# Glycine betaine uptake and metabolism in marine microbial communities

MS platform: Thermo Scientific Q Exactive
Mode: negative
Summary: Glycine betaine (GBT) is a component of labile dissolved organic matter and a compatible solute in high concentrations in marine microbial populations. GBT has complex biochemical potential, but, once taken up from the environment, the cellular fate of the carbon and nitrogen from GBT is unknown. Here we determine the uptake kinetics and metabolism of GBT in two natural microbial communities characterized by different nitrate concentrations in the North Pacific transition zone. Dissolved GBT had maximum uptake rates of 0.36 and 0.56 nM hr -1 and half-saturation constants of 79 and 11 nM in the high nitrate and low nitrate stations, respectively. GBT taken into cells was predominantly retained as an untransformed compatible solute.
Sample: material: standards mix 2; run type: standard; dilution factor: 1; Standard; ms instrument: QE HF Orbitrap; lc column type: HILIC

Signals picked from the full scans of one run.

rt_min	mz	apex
9.55	171.0668	3.6e5
9.55	114.9351	3.0e5
9.55	133.0509	2.8e5
9.55	105.0447	2.8e5
9.55	136.0506	2.8e5
9.55	203.0922	2.0e5
9.58	166.0536	7.6e5
9.58	60.9787	2.8e5
9.58	60.9567	2.7e5
9.58	144.0558	1.7e5
9.59	129.0911	1.9e5
9.59	80.0105	1.5e5
9.59	180.9573	1.4e5
9.61	194.9054	1.8e5
9.63	129.0183	5.2e5
9.63	172.9573	2.5e5
9.63	61.9985	2.0e5
9.63	80.9156	1.9e5
9.63	125.8988	1.1e5
9.64	116.0060	1.7e5
9.64	300.0090	1.2e5
9.64	560.8762	8.9e4
9.66	102.0266	4.9e5
9.66	257.0628	1.8e5
9.66	83.0127	1.3e5
9.67	61.0173	7.5e5
9.67	140.9647	1.2e5
9.69	287.0775	2.0e5
9.69	164.0346	1.3e5
9.70	61.0270	2.7e5
9.72	260.1143	2.1e5
9.72	138.9520	2.0e5
9.72	302.9110	1.5e5
9.72	92.0494	1.5e5
9.72	102.0549	1.3e5
9.72	117.9276	1.2e5
9.73	65.0133	8.9e5
9.73	283.0787	7.9e5
9.73	92.0242	7.7e5
9.73	71.0126	7.5e5
9.73	82.0398	6.4e5
9.73	82.0286	6.1e5
9.73	136.0507	5.6e5
9.73	68.0130	5.4e5
9.73	150.0664	5.0e5
9.73	163.0618	5.0e5
9.73	111.0552	4.7e5
9.73	148.0508	4.4e5
9.73	81.0446	4.3e5
9.73	124.0506	4.1e5
9.73	107.0433	4.0e5
9.73	175.0617	3.8e5
9.73	147.0668	3.6e5
9.73	107.0240	3.5e5
9.73	186.0780	3.4e5
9.73	95.0240	3.4e5
9.73	280.9291	3.0e5
9.73	110.0348	3.0e5
9.73	99.0188	3.0e5
9.73	108.0192	2.7e5
9.73	144.0558	2.7e5
9.73	138.0664	2.6e5
9.73	100.0393	2.6e5
9.73	114.0185	2.4e5
9.73	125.0346	2.3e5
9.73	141.0005	9.7e4
9.75	87.0440	3.5e5
9.75	101.0596	2.7e5
9.75	140.9577	2.2e5
9.76	143.1068	3.1e5
9.76	171.9321	2.8e5
9.79	120.0557	8.1e5
9.79	130.0401	7.2e5
9.79	121.0509	7.0e5
9.79	157.0505	6.4e5
9.79	171.0669	6.0e5
9.79	105.0445	5.9e5
9.79	131.0354	5.3e5
9.79	216.1239	5.2e5
9.79	118.0400	5.0e5
9.79	163.0618	4.7e5
9.79	159.0667	4.6e5
9.79	134.0350	4.4e5
9.79	123.0554	4.1e5
9.79	133.0510	4.0e5
9.79	173.0815	3.6e5
9.79	162.0667	2.7e5
9.79	227.8941	2.3e5
9.79	146.0715	2.1e5
9.79	284.2680	1.3e5
9.79	183.0670	1.3e5
9.79	201.1002	1.2e5
9.81	256.2364	1.6e5
9.81	199.1699	1.4e5
9.82	114.9352	2.5e5
9.84	424.1466	5.3e5
9.84	118.0215	2.3e5
9.84	214.0804	2.1e5
9.86	61.0360	3.0e5
9.86	254.0966	1.3e5
